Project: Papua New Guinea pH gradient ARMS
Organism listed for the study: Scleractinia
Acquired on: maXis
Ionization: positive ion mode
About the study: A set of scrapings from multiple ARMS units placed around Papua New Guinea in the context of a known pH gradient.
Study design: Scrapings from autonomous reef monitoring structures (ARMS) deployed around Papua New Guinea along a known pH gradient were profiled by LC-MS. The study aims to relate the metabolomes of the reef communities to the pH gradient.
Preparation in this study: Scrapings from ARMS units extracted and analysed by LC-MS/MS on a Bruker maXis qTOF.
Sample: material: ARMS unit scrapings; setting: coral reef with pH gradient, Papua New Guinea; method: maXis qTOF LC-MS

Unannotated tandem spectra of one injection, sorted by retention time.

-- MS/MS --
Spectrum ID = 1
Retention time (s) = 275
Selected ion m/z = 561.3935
|peak_mz|Relative intensity|
|---:|---:|
|447.395|100|
|448.397|24|
|134.999|19|
|185.071|14|
|105.072|13|
|517.112|13|
|532.310|13|
|388.410|13|
|445.148|13|
|184.076|12|
|500.244|12|
|455.155|12|
|559.256|11|
|411.839|11|

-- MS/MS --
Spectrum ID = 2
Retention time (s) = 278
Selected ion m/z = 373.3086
|peak_mz|Relative intensity|
|---:|---:|
|313.285|100|
|130.087|60|
|184.205|42|
|268.264|35|
|314.287|29|
|328.290|20|
|296.259|19|
|128.074|15|
|252.267|14|
|245.238|14|
|121.102|13|
|269.268|12|
|297.263|12|
|329.275|12|

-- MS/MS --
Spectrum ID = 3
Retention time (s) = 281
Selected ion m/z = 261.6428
|peak_mz|Relative intensity|
|---:|---:|
|253.142|100|
|206.173|71|
|186.098|62|
|216.097|61|
|239.072|60|
|218.974|59|
|125.034|57|
|258.157|57|
|133.100|56|
|252.769|56|
|213.122|55|
|208.210|55|
|196.924|54|
|235.095|53|

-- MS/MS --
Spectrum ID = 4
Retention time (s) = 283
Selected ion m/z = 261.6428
|peak_mz|Relative intensity|
|---:|---:|
|236.948|100|
|144.012|93|
|109.106|84|
|141.049|83|
|131.073|80|
|170.079|77|
|180.949|76|
|172.933|74|
|177.003|73|
|127.074|71|
|127.036|70|
|189.036|70|
|199.979|67|
|180.040|64|

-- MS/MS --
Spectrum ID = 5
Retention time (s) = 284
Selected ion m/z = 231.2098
|peak_mz|Relative intensity|
|---:|---:|
|231.210|100|
|224.200|15|
|222.204|13|
|132.130|7|
|210.189|6|
|180.162|6|
|111.109|6|
|134.945|6|
|183.078|6|
|125.103|6|
|214.919|5|
|152.043|5|
|187.014|5|
|119.080|5|

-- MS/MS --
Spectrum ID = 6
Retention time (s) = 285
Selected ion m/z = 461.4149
|peak_mz|Relative intensity|
|---:|---:|
|461.408|100|
|459.372|12|
|236.155|12|
|222.179|11|
|397.221|11|
|107.966|11|
|443.393|11|
|235.122|10|
|325.154|10|
|427.168|10|
|443.440|9|
|127.031|9|
|378.108|9|
|226.212|9|

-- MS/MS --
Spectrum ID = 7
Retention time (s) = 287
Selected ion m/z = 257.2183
|peak_mz|Relative intensity|
|---:|---:|
|132.101|100|
|194.932|17|
|110.113|17|
|188.027|17|
|107.089|17|
|133.086|16|
|117.999|15|
|135.121|15|
|213.914|15|
|250.933|15|
|134.110|14|
|214.914|14|
|232.927|14|
|149.132|13|

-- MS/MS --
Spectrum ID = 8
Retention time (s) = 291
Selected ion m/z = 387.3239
|peak_mz|Relative intensity|
|---:|---:|
|327.301|100|
|130.086|84|
|198.223|33|
|325.290|24|
|282.276|23|
|387.324|19|
|324.300|18|
|160.118|14|
|199.222|14|
|324.168|14|
|310.271|14|
|342.304|14|
|218.150|13|
|343.305|13|

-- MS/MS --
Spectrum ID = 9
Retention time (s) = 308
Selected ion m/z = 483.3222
|peak_mz|Relative intensity|
|---:|---:|
|483.319|100|
|232.134|14|
|409.298|12|
|365.235|8|
|408.289|7|
|258.211|7|
|257.199|7|
|104.107|6|
|322.067|6|
|213.143|6|
|95.073|5|
|206.951|5|
|214.156|5|
|233.137|5|

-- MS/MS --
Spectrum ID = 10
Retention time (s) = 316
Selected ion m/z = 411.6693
|peak_mz|Relative intensity|
|---:|---:|
|381.660|100|
|382.162|30|
|127.030|17|
|382.658|16|
|352.140|14|
|396.159|13|
|211.132|13|
|411.674|12|
|214.182|12|
|243.034|12|
|301.133|12|
|330.133|11|
|343.194|11|
|383.171|11|

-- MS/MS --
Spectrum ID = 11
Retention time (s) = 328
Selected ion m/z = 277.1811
|peak_mz|Relative intensity|
|---:|---:|
|212.947|100|
|259.114|93|
|155.074|69|
|203.181|65|
|277.179|60|
|184.078|59|
|240.114|57|
|217.054|56|
|230.960|55|
|99.984|54|
|189.047|53|
|187.101|51|
|140.108|50|
|205.046|47|

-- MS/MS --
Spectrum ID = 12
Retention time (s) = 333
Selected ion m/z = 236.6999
|peak_mz|Relative intensity|
|---:|---:|
|223.195|100|
|224.202|45|
|138.131|36|
|209.194|35|
|233.198|19|
|131.126|17|
|97.098|17|
|140.139|17|
|121.095|16|
|208.187|15|
|215.177|15|
|96.082|15|
|160.123|14|
|132.128|14|

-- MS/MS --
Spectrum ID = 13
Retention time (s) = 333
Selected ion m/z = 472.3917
|peak_mz|Relative intensity|
|---:|---:|
|445.379|100|
|446.388|57|
|472.391|40|
|447.376|12|
|243.145|10|
|245.064|9|
|446.459|9|
|319.886|9|
|118.970|9|
|267.133|9|
|293.198|9|
|338.872|9|
|179.906|9|
|248.014|8|

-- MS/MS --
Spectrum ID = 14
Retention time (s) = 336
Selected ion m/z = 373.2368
|peak_mz|Relative intensity|
|---:|---:|
|268.264|100|
|269.271|33|
|322.157|23|
|151.974|22|
|136.923|20|
|222.905|19|
|231.066|19|
|110.058|17|
|261.104|17|
|101.950|17|
|146.002|16|
|270.265|16|
|282.974|16|
|164.918|16|

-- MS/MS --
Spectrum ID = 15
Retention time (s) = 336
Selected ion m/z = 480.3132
|peak_mz|Relative intensity|
|---:|---:|
|184.074|100|
|376.154|37|
|394.167|23|
|104.105|21|
|185.071|20|
|477.305|19|
|299.895|18|
|224.045|18|
|314.121|17|
|340.173|17|
|439.201|17|
|450.231|17|
|127.030|17|
|184.100|16|

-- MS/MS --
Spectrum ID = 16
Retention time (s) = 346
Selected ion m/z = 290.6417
|peak_mz|Relative intensity|
|---:|---:|
|184.074|100|
|240.098|87|
|162.948|55|
|181.027|42|
|228.981|38|
|210.975|37|
|125.001|36|
|241.100|31|
|148.040|28|
|171.051|26|
|158.039|24|
|147.085|22|
|172.958|22|
|180.957|22|

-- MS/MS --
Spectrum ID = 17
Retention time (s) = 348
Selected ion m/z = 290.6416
|peak_mz|Relative intensity|
|---:|---:|
|184.073|100|
|104.106|54|
|224.107|30|
|180.955|29|
|112.991|27|
|96.896|23|
|226.024|23|
|166.060|21|
|187.041|21|
|168.045|20|
|137.027|20|
|181.032|20|
|93.069|19|
|258.050|19|

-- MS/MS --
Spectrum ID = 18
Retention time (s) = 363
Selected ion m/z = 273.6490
|peak_mz|Relative intensity|
|---:|---:|
|184.076|100|
|162.947|92|
|240.102|85|
|112.992|72|
|104.104|67|
|180.959|40|
|132.012|34|
|210.967|34|
|185.083|33|
|188.096|33|
|254.236|32|
|166.069|31|
|216.984|31|
|254.140|31|

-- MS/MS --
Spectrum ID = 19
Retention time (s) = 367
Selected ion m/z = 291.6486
|peak_mz|Relative intensity|
|---:|---:|
|184.072|100|
|192.955|51|
|185.076|49|
|210.967|43|
|254.985|30|
|109.071|30|
|207.060|30|
|226.015|29|
|169.056|29|
|136.938|28|
|104.127|26|
|163.012|26|
|193.957|26|
|262.108|26|

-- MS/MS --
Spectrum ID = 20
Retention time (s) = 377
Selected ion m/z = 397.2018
|peak_mz|Relative intensity|
|---:|---:|
|397.200|100|
|121.106|10|
|214.893|9|
|195.118|9|
|194.110|8|
|147.109|7|
|395.232|7|
|241.902|7|
|292.098|7|
|301.223|7|
|170.009|7|
|345.235|7|
|337.246|6|
|197.127|6|

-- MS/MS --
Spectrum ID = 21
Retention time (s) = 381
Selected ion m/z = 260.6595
|peak_mz|Relative intensity|
|---:|---:|
|184.073|100|
|104.108|78|
|112.991|78|
|136.930|47|
|192.960|42|
|180.958|37|
|210.969|34|
|162.947|32|
|198.968|27|
|118.920|20|
|125.001|20|
|240.034|20|
|226.016|19|
|236.978|19|

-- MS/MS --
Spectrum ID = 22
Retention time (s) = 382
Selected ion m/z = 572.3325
|peak_mz|Relative intensity|
|---:|---:|
|445.270|100|
|504.341|49|
|104.108|35|
|446.275|32|
|505.346|13|
|423.229|12|
|184.076|9|
|105.109|6|
|506.341|6|
|308.066|5|
|437.206|5|
|306.207|5|
|435.206|4|
|469.261|4|

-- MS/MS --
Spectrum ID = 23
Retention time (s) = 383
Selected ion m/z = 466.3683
|peak_mz|Relative intensity|
|---:|---:|
|168.080|100|
|466.367|46|
|327.290|44|
|448.355|36|
|150.069|36|
|296.290|17|
|155.010|14|
|297.302|9|
|204.038|8|
|381.328|8|
|463.330|8|
|123.077|8|
|260.934|8|
|449.356|7|

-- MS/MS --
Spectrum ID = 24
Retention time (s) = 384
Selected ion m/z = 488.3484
|peak_mz|Relative intensity|
|---:|---:|
|447.246|100|
|327.287|50|
|429.253|46|
|448.248|30|
|328.298|29|
|176.990|29|
|367.820|25|
|104.106|23|
|401.247|21|
|381.234|20|
|315.286|19|
|236.926|18|
|168.035|17|
|486.382|17|

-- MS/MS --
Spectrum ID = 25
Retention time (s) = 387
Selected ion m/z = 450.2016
|peak_mz|Relative intensity|
|---:|---:|
|450.199|100|
|173.079|10|
|432.185|8|
|331.193|7|
|256.019|5|
|350.078|5|
|372.100|5|
|333.250|4|
|343.076|4|
|198.965|4|
|290.037|4|
|164.954|4|
|199.968|4|
|265.113|4|

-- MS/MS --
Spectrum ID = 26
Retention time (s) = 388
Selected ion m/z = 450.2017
|peak_mz|Relative intensity|
|---:|---:|
|450.200|100|
|432.193|11|
|433.183|11|
|312.062|9|
|260.024|9|
|332.190|8|
|267.153|7|
|274.026|7|
|323.162|7|
|337.266|6|
|292.062|6|
|107.968|6|
|154.958|6|
|181.976|6|

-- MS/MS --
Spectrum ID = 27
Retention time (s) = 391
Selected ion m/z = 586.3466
|peak_mz|Relative intensity|
|---:|---:|
|459.286|100|
|518.363|47|
|104.107|40|
|460.285|39|
|519.372|18|
|583.772|10|
|123.081|10|
|468.853|10|
|276.024|10|
|184.075|9|
|497.255|9|
|167.106|9|
|584.354|9|
|211.188|9|

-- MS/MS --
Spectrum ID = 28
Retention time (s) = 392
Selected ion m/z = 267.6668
|peak_mz|Relative intensity|
|---:|---:|
|112.989|100|
|184.073|98|
|240.031|84|
|104.107|69|
|226.018|58|
|154.942|51|
|121.022|49|
|210.968|48|
|131.006|43|
|136.935|41|
|98.984|35|
|180.960|35|
|162.945|34|
|236.984|33|

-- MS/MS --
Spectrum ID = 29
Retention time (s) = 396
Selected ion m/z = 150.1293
|peak_mz|Relative intensity|
|---:|---:|
|135.105|100|
|134.097|46|
|120.082|19|
|150.127|12|
|136.107|11|
|121.086|6|
|106.064|5|
|107.073|5|
|118.065|4|
|121.916|4|
|137.110|4|
|115.057|3|
|132.085|3|
|94.073|3|

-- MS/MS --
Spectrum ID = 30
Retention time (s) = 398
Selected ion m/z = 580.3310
|peak_mz|Relative intensity|
|---:|---:|
|104.107|100|
|475.245|19|
|459.289|17|
|489.327|14|
|449.246|14|
|180.959|13|
|416.281|13|
|249.158|13|
|467.237|12|
|419.224|12|
|162.946|11|
|252.082|11|
|286.039|11|
|482.770|11|

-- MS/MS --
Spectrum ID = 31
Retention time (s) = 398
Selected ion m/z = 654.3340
|peak_mz|Relative intensity|
|---:|---:|
|518.355|100|
|459.287|56|
|519.356|51|
|438.246|31|
|460.282|24|
|371.159|23|
|503.230|20|
|301.935|19|
|584.337|19|
|337.166|18|
|105.111|18|
|517.310|18|
|497.305|18|
|104.105|17|

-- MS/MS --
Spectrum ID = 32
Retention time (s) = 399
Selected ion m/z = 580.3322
|peak_mz|Relative intensity|
|---:|---:|
|104.106|100|
|105.110|39|
|162.944|27|
|475.248|27|
|483.271|23|
|377.227|21|
|57.919|20|
|286.035|20|
|126.086|19|
|483.784|19|
|305.146|18|
|308.905|18|
|334.890|18|
|109.104|17|

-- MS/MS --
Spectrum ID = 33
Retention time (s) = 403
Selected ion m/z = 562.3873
|peak_mz|Relative intensity|
|---:|---:|
|503.315|100|
|104.107|36|
|504.312|19|
|459.288|15|
|503.853|14|
|153.093|13|
|298.687|11|
|429.146|11|
|226.956|11|
|505.323|10|
|159.965|9|
|220.938|9|
|352.907|9|
|395.471|9|

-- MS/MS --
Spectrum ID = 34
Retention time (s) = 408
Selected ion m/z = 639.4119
|peak_mz|Relative intensity|
|---:|---:|
|639.407|100|
|104.107|38|
|311.264|21|
|165.089|19|
|221.152|18|
|253.161|16|
|144.098|16|
|363.186|16|
|474.313|16|
|352.244|16|
|266.895|16|
|459.231|15|
|146.984|15|
|570.274|15|

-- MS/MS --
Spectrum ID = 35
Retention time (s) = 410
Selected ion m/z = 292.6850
|peak_mz|Relative intensity|
|---:|---:|
|192.957|100|
|210.964|89|
|104.107|82|
|255.002|64|
|184.071|56|
|284.178|51|
|254.179|47|
|139.029|44|
|112.992|40|
|158.968|38|
|246.146|37|
|258.048|37|
|185.136|36|
|228.984|36|

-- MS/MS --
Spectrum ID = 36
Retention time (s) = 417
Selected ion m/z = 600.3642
|peak_mz|Relative intensity|
|---:|---:|
|473.301|100|
|532.374|57|
|104.107|36|
|474.301|28|
|533.370|14|
|451.255|11|
|495.281|8|
|452.252|5|
|126.089|5|
|146.989|5|
|473.369|4|
|228.026|4|
|240.033|4|
|469.282|4|

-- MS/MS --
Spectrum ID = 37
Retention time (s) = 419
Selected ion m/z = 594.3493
|peak_mz|Relative intensity|
|---:|---:|
|104.107|100|
|489.263|40|
|594.352|34|
|286.042|32|
|532.371|20|
|277.145|16|
|426.005|16|
|442.016|16|
|561.342|16|
|431.841|15|
|323.190|15|
|473.310|15|
|151.075|14|
|184.075|13|

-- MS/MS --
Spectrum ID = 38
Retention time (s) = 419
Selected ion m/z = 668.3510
|peak_mz|Relative intensity|
|---:|---:|
|473.300|100|
|532.373|73|
|533.373|39|
|474.288|31|
|533.136|21|
|104.105|15|
|532.456|15|
|519.231|15|
|475.289|15|
|516.364|15|
|616.851|15|
|523.416|14|
|288.913|13|
|483.875|13|

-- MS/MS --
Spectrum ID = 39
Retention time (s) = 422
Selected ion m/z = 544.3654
|peak_mz|Relative intensity|
|---:|---:|
|104.108|100|
|485.309|47|
|184.075|38|
|487.310|35|
|457.281|28|
|542.386|27|
|395.474|18|
|375.203|17|
|501.305|16|
|111.113|16|
|98.096|16|
|292.678|15|
|273.043|15|
|308.919|15|

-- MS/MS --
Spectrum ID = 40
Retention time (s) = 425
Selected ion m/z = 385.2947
|peak_mz|Relative intensity|
|---:|---:|
|385.291|100|
|180.144|18|
|109.101|17|
|111.044|15|
|383.102|15|
|283.315|15|
|141.047|13|
|120.002|12|
|239.183|11|
|355.220|11|
|245.092|11|
|121.988|10|
|324.340|9|
|168.937|9|

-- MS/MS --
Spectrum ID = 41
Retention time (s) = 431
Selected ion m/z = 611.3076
|peak_mz|Relative intensity|
|---:|---:|
|611.304|100|
|104.106|32|
|487.319|29|
|546.389|26|
|513.131|18|
|226.951|17|
|609.361|17|
|132.985|17|
|440.887|17|
|590.801|17|
|294.942|16|
|484.781|16|
|105.113|16|
|608.367|16|

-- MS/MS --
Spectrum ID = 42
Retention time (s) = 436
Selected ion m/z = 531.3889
|peak_mz|Relative intensity|
|---:|---:|
|531.386|100|
|473.305|16|
|262.926|15|
|474.317|14|
|104.110|9|
|224.898|8|
|220.946|8|
|160.091|7|
|402.311|7|
|236.154|7|
|359.185|7|
|359.257|7|
|488.321|6|
|489.283|6|

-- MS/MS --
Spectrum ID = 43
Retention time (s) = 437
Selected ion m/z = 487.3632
|peak_mz|Relative intensity|
|---:|---:|
|487.357|100|
|485.265|12|
|401.162|9|
|191.103|9|
|419.176|9|
|200.957|9|
|471.307|8|
|283.121|8|
|395.031|8|
|303.941|8|
|470.271|8|
|354.261|8|
|367.199|7|
|383.186|6|

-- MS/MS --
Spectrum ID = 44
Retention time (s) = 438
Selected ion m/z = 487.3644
|peak_mz|Relative intensity|
|---:|---:|
|487.364|100|
|214.914|10|
|286.904|10|
|128.949|8|
|350.886|8|
|428.222|8|
|411.150|7|
|343.187|7|
|396.848|7|
|104.107|7|
|385.196|7|
|438.204|7|
|299.863|7|
|319.256|6|

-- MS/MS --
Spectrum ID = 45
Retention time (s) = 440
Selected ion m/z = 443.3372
|peak_mz|Relative intensity|
|---:|---:|
|443.334|100|
|421.405|10|
|173.080|8|
|163.050|8|
|241.207|8|
|329.171|8|
|158.962|7|
|258.227|7|
|127.108|7|
|168.937|7|
|343.920|7|
|355.213|7|
|347.265|6|
|376.273|6|

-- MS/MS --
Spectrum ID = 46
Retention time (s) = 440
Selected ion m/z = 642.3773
|peak_mz|Relative intensity|
|---:|---:|
|104.107|100|
|574.389|78|
|515.307|56|
|575.406|44|
|493.278|39|
|516.315|38|
|288.921|30|
|517.310|21|
|515.005|20|
|576.408|20|
|135.003|19|
|184.073|17|
|221.949|17|
|346.272|17|

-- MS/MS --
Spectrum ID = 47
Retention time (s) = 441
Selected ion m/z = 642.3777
|peak_mz|Relative intensity|
|---:|---:|
|574.386|100|
|515.306|54|
|104.108|47|
|639.426|30|
|493.277|25|
|288.929|22|
|576.386|20|
|575.407|20|
|158.964|19|
|370.984|19|
|597.502|19|
|274.215|19|
|173.138|18|
|184.068|18|

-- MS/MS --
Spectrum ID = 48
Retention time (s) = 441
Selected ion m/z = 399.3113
|peak_mz|Relative intensity|
|---:|---:|
|399.309|100|
|311.186|15|
|159.115|15|
|179.146|15|
|176.895|14|
|287.125|14|
|326.228|14|
|268.129|13|
|307.194|13|
|246.224|13|
|320.912|13|
|276.990|12|
|335.728|12|
|107.964|12|

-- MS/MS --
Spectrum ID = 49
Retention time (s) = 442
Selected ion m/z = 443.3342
|peak_mz|Relative intensity|
|---:|---:|
|441.289|100|
|184.073|58|
|167.105|54|
|261.197|52|
|97.102|51|
|311.179|51|
|226.970|50|
|175.110|49|
|265.172|48|
|365.207|47|
|355.220|44|
|240.061|43|
|185.046|42|
|311.288|41|

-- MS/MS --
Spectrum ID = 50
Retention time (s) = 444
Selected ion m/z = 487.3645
|peak_mz|Relative intensity|
|---:|---:|
|487.362|100|
|449.217|27|
|246.868|16|
|390.157|14|
|342.910|13|
|167.110|13|
|415.161|12|
|377.293|12|
|317.169|11|
|333.198|11|
|391.983|11|
|439.222|11|
|417.220|9|
|444.342|9|

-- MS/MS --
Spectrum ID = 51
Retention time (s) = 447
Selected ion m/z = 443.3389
|peak_mz|Relative intensity|
|---:|---:|
|443.334|100|
|287.140|13|
|190.036|12|
|387.128|11|
|305.163|11|
|222.908|11|
|294.689|11|
|287.116|10|
|308.293|10|
|295.222|9|
|441.289|9|
|428.209|8|
|231.081|8|
|303.167|8|

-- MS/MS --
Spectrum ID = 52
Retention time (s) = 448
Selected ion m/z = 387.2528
|peak_mz|Relative intensity|
|---:|---:|
|341.177|100|
|342.184|34|
|359.195|22|
|171.036|16|
|387.249|13|
|147.117|11|
|285.109|11|
|124.043|11|
|119.017|10|
|121.097|10|
|233.114|10|
|274.086|10|
|133.098|10|
|140.084|10|

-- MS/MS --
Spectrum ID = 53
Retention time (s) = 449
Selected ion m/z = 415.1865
|peak_mz|Relative intensity|
|---:|---:|
|347.195|100|
|348.199|29|
|147.117|17|
|341.182|17|
|109.063|16|
|113.003|16|
|253.246|15|
|273.161|14|
|275.181|12|
|350.241|12|
|227.141|12|
|342.183|12|
|349.189|10|
|389.269|10|

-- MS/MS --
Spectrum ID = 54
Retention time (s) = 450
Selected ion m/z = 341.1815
|peak_mz|Relative intensity|
|---:|---:|
|341.177|100|
|159.043|38|
|223.061|36|
|205.054|34|
|104.999|32|
|166.027|31|
|192.044|29|
|193.057|28|
|97.970|26|
|211.062|25|
|117.069|25|
|98.975|23|
|184.044|23|
|175.143|23|

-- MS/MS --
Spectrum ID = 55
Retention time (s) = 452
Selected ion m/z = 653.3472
|peak_mz|Relative intensity|
|---:|---:|
|653.345|100|
|226.957|27|
|177.109|27|
|585.338|25|
|174.936|25|
|314.936|25|
|284.153|24|
|635.331|22|
|104.103|21|
|593.330|21|
|575.311|20|
|194.937|19|
|588.411|19|
|459.158|18|

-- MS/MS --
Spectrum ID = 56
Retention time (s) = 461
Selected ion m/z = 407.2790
|peak_mz|Relative intensity|
|---:|---:|
|407.278|100|
|296.157|28|
|333.242|18|
|295.149|17|
|149.023|15|
|405.278|15|
|137.970|13|
|150.033|12|
|405.330|11|
|335.185|11|
|224.915|11|
|340.232|9|
|365.279|8|
|232.114|8|

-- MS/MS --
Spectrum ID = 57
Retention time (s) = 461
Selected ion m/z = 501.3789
|peak_mz|Relative intensity|
|---:|---:|
|226.955|100|
|158.960|81|
|466.304|58|
|372.257|54|
|300.200|52|
|436.390|52|
|213.109|51|
|403.337|51|
|135.925|50|
|483.350|50|
|199.996|49|
|453.221|49|
|104.067|47|
|433.178|47|

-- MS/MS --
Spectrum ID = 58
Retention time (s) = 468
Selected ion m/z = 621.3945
|peak_mz|Relative intensity|
|---:|---:|
|621.392|100|
|467.286|42|
|619.407|23|
|235.128|18|
|288.920|18|
|262.937|18|
|350.208|17|
|421.233|17|
|177.093|16|
|422.153|16|
|481.279|16|
|339.220|16|
|243.940|16|
|324.207|16|

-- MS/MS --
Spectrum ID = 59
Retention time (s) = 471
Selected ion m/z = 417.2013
|peak_mz|Relative intensity|
|---:|---:|
|349.212|100|
|350.216|23|
|276.163|9|
|175.115|8|
|109.098|7|
|281.146|7|
|339.293|7|
|417.204|7|
|415.324|7|
|183.081|7|
|287.262|7|
|291.147|7|
|415.219|7|
|329.204|6|

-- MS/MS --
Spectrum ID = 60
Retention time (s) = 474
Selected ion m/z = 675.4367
|peak_mz|Relative intensity|
|---:|---:|
|349.210|100|
|350.213|25|
|200.954|16|
|336.927|15|
|264.922|12|
|672.909|9|
|654.473|9|
|201.945|9|
|327.213|9|
|371.160|9|
|653.464|9|
|175.112|8|
|544.472|8|
|366.188|8|

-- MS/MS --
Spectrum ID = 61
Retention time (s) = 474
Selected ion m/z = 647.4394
|peak_mz|Relative intensity|
|---:|---:|
|343.194|100|
|349.199|35|
|361.203|30|
|362.215|24|
|328.247|23|
|362.189|18|
|344.193|18|
|184.073|16|
|288.926|16|
|141.016|14|
|350.885|14|
|284.952|14|
|350.211|13|
|153.023|13|

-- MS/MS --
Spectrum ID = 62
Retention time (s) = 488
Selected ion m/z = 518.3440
|peak_mz|Relative intensity|
|---:|---:|
|518.337|100|
|497.168|22|
|486.035|20|
|226.950|19|
|516.373|18|
|330.899|17|
|175.980|17|
|314.230|17|
|104.107|16|
|432.350|15|
|449.182|15|
|453.173|15|
|385.188|14|
|313.211|14|

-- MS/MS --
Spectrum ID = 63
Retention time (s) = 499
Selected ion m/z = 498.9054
|peak_mz|Relative intensity|
|---:|---:|
|226.953|100|
|158.963|29|
|365.108|21|
|228.959|19|
|434.314|18|
|294.942|18|
|497.290|16|
|497.367|16|
|97.098|14|
|104.104|14|
|320.245|14|
|484.208|14|
|443.273|13|
|241.160|13|

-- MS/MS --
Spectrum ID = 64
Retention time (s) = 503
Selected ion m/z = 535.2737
|peak_mz|Relative intensity|
|---:|---:|
|535.271|100|
|507.266|11|
|515.234|11|
|219.115|10|
|194.934|9|
|486.198|9|
|262.943|8|
|254.159|8|
|533.421|8|
|466.290|8|
|333.274|8|
|507.046|8|
|506.245|8|
|244.976|7|

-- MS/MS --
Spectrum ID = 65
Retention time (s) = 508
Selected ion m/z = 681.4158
|peak_mz|Relative intensity|
|---:|---:|
|681.418|100|
|615.440|21|
|104.106|18|
|411.275|17|
|527.312|16|
|603.378|14|
|621.396|14|
|226.953|14|
|270.972|14|
|529.317|13|
|405.327|13|
|207.992|12|
|595.325|12|
|327.200|11|

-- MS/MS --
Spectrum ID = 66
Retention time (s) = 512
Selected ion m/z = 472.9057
|peak_mz|Relative intensity|
|---:|---:|
|200.952|100|
|407.327|17|
|129.991|13|
|407.238|12|
|378.902|11|
|336.930|11|
|349.124|11|
|462.366|11|
|402.270|11|
|415.229|11|
|158.959|10|
|226.951|10|
|237.180|9|
|310.936|9|

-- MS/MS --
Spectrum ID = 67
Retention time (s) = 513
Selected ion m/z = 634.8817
|peak_mz|Relative intensity|
|---:|---:|
|226.952|100|
|158.960|24|
|200.952|20|
|408.918|20|
|207.179|18|
|335.282|17|
|307.035|16|
|544.294|15|
|576.310|15|
|379.913|15|
|339.214|15|
|516.548|15|
|216.119|14|
|575.355|14|

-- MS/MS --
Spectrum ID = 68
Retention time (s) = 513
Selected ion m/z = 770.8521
|peak_mz|Relative intensity|
|---:|---:|
|184.073|100|
|226.954|40|
|362.922|29|
|413.276|22|
|158.965|21|
|464.348|21|
|710.134|20|
|294.943|18|
|703.172|17|
|700.031|17|
|328.228|16|
|518.830|16|
|301.944|15|
|336.920|15|

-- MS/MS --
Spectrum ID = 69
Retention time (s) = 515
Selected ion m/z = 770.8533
|peak_mz|Relative intensity|
|---:|---:|
|226.949|100|
|362.926|38|
|294.947|31|
|430.912|29|
|184.076|27|
|432.005|21|
|499.210|16|
|425.211|15|
|709.440|15|
|185.075|15|
|343.867|15|
|385.246|14|
|404.908|14|
|431.906|13|

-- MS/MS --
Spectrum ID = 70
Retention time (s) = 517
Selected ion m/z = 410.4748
|peak_mz|Relative intensity|
|---:|---:|
|410.470|100|
|186.216|17|
|256.216|15|
|242.281|14|
|269.147|12|
|116.074|11|
|229.140|11|
|195.110|11|
|343.230|10|
|301.213|10|
|195.071|10|
|109.101|9|
|129.067|8|
|200.954|7|

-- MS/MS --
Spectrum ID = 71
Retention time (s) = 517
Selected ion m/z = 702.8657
|peak_mz|Relative intensity|
|---:|---:|
|226.954|100|
|362.925|87|
|635.350|38|
|158.959|33|
|635.329|27|
|636.321|25|
|420.258|21|
|227.954|17|
|430.899|17|
|466.218|16|
|343.083|16|
|137.130|16|
|430.928|15|
|628.856|15|

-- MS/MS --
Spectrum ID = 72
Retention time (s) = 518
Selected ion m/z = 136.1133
|peak_mz|Relative intensity|
|---:|---:|
|121.089|100|
|120.081|48|
|106.065|34|
|134.095|31|
|118.060|17|
|103.054|16|
|122.090|8|
|123.118|6|

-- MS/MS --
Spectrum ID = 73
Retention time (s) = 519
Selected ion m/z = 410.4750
|peak_mz|Relative intensity|
|---:|---:|
|410.473|100|
|242.286|16|
|186.220|12|
|240.271|10|
|391.184|9|
|140.955|9|
|189.124|9|
|246.105|9|
|215.030|9|
|217.028|7|
|408.819|7|
|355.167|7|
|158.185|6|
|302.198|6|

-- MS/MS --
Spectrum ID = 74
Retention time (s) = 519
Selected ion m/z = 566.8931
|peak_mz|Relative intensity|
|---:|---:|
|226.953|100|
|158.966|72|
|564.652|20|
|290.220|18|
|527.362|18|
|385.249|17|
|106.072|16|
|565.275|16|
|235.125|15|
|410.487|15|
|161.119|15|
|349.188|15|
|90.981|15|
|149.134|15|

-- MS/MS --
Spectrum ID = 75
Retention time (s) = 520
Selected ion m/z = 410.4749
|peak_mz|Relative intensity|
|---:|---:|
|410.472|100|
|171.120|11|
|237.166|10|
|315.725|10|
|162.997|10|
|298.890|10|
|371.230|10|
|371.157|9|
|130.953|9|
|210.994|8|
|135.117|8|
|184.889|8|
|119.094|4|

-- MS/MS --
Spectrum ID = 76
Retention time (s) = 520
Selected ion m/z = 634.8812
|peak_mz|Relative intensity|
|---:|---:|
|226.953|100|
|158.965|49|
|362.926|17|
|353.917|15|
|294.939|15|
|228.953|13|
|298.925|13|
|603.399|12|
|233.931|12|
|365.291|12|
|147.081|12|
|531.247|12|
|308.301|11|
|174.947|11|

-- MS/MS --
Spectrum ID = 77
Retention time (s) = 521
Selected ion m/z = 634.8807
|peak_mz|Relative intensity|
|---:|---:|
|226.953|100|
|294.945|21|
|362.921|19|
|235.236|13|
|632.575|12|
|405.351|12|
|159.977|11|
|158.965|10|
|363.930|10|
|496.881|10|
|587.344|10|
|163.111|10|
|409.206|10|
|262.911|9|

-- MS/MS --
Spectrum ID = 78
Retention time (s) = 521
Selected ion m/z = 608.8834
|peak_mz|Relative intensity|
|---:|---:|
|200.951|100|
|249.158|37|
|226.956|32|
|336.930|26|
|583.478|23|
|443.298|17|
|224.140|17|
|203.965|15|
|304.917|15|
|268.954|14|
|335.160|14|
|606.380|14|
|251.066|14|
|371.352|14|

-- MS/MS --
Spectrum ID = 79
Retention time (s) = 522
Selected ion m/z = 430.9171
|peak_mz|Relative intensity|
|---:|---:|
|158.963|100|
|226.949|27|
|429.412|25|
|369.351|21|
|312.313|21|
|90.982|20|
|159.980|19|
|225.129|18|
|375.122|17|
|429.320|17|
|301.177|17|
|166.093|15|
|311.298|15|
|288.196|15|

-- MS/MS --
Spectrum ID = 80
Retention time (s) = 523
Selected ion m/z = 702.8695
|peak_mz|Relative intensity|
|---:|---:|
|226.951|100|
|362.933|40|
|158.965|27|
|535.408|12|
|700.574|12|
|608.868|11|
|207.997|11|
|492.886|11|
|294.940|11|
|659.471|11|
|171.020|10|
|499.438|10|
|175.146|10|
|463.895|10|

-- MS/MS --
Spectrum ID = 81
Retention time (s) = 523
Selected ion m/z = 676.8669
|peak_mz|Relative intensity|
|---:|---:|
|200.952|100|
|226.951|36|
|158.965|30|
|336.927|28|
|378.911|26|
|327.922|18|
|639.293|18|
|319.223|17|
|268.940|17|
|339.068|16|
|422.164|16|
|358.320|16|
|470.895|16|
|466.259|15|

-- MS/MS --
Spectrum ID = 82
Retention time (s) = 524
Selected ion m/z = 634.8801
|peak_mz|Relative intensity|
|---:|---:|
|226.951|100|
|158.964|31|
|184.074|27|
|104.106|26|
|599.902|18|
|362.930|17|
|339.207|17|
|598.898|16|
|185.073|14|
|340.355|14|
|575.307|13|
|378.924|13|
|351.120|12|
|313.038|11|

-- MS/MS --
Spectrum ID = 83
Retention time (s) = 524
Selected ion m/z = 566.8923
|peak_mz|Relative intensity|
|---:|---:|
|226.950|100|
|158.966|22|
|323.039|14|
|240.113|13|
|241.196|13|
|461.223|13|
|104.109|11|
|294.955|11|
|436.871|11|
|228.949|11|
|365.118|11|
|441.195|10|
|227.958|10|
|438.216|10|

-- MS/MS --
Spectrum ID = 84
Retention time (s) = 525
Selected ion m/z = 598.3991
|peak_mz|Relative intensity|
|---:|---:|
|598.394|100|
|226.950|24|
|210.117|18|
|385.225|17|
|182.066|17|
|221.155|15|
|263.117|15|
|158.966|14|
|232.131|14|
|404.924|14|
|270.971|13|
|200.951|13|
|392.869|13|
|320.936|12|

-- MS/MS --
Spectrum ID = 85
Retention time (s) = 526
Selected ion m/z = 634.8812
|peak_mz|Relative intensity|
|---:|---:|
|226.950|100|
|362.928|62|
|632.468|23|
|430.919|21|
|184.074|18|
|294.934|18|
|104.105|12|
|378.936|12|
|175.953|11|
|514.872|11|
|158.961|10|
|598.903|10|
|293.211|10|
|431.901|10|

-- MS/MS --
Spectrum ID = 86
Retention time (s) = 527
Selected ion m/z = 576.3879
|peak_mz|Relative intensity|
|---:|---:|
|576.381|100|
|301.205|20|
|159.966|17|
|372.894|17|
|573.453|16|
|200.957|15|
|158.960|15|
|367.339|14|
|174.021|14|
|374.937|14|
|439.892|14|
|520.719|14|
|372.975|13|
|444.379|13|

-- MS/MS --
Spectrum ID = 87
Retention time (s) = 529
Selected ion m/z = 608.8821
|peak_mz|Relative intensity|
|---:|---:|
|200.953|100|
|226.950|39|
|336.926|29|
|270.968|17|
|289.160|15|
|224.927|14|
|184.075|13|
|142.954|13|
|509.289|13|
|105.111|12|
|387.187|12|
|263.143|12|
|158.974|12|
|227.963|11|

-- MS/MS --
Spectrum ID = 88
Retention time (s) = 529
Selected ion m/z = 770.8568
|peak_mz|Relative intensity|
|---:|---:|
|184.073|100|
|226.951|57|
|362.928|54|
|158.968|46|
|430.913|29|
|768.706|21|
|294.930|20|
|104.103|18|
|589.472|17|
|386.251|17|
|409.352|17|
|185.076|16|
|416.862|16|
|294.950|16|

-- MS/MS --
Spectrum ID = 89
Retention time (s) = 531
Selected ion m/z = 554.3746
|peak_mz|Relative intensity|
|---:|---:|
|554.368|100|
|280.998|14|
|552.788|13|
|318.250|13|
|200.951|13|
|282.896|12|
|349.202|11|
|532.989|11|
|199.111|10|
|551.638|10|
|371.217|10|
|505.232|9|
|473.913|9|
|485.272|9|

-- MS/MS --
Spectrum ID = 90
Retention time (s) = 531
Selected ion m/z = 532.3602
|peak_mz|Relative intensity|
|---:|---:|
|532.362|100|
|226.954|18|
|242.940|14|
|221.978|12|
|166.093|12|
|362.934|11|
|328.211|11|
|530.318|11|
|294.942|10|
|474.174|10|
|529.386|10|
|174.959|10|
|196.108|10|
|525.307|10|

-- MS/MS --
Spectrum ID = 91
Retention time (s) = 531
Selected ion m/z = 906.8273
|peak_mz|Relative intensity|
|---:|---:|
|226.951|100|
|430.920|38|
|566.881|19|
|498.905|19|
|135.003|18|
|768.364|17|
|362.922|16|
|500.907|15|
|527.288|15|
|288.933|14|
|431.918|14|
|158.964|14|
|189.047|13|
|556.885|13|
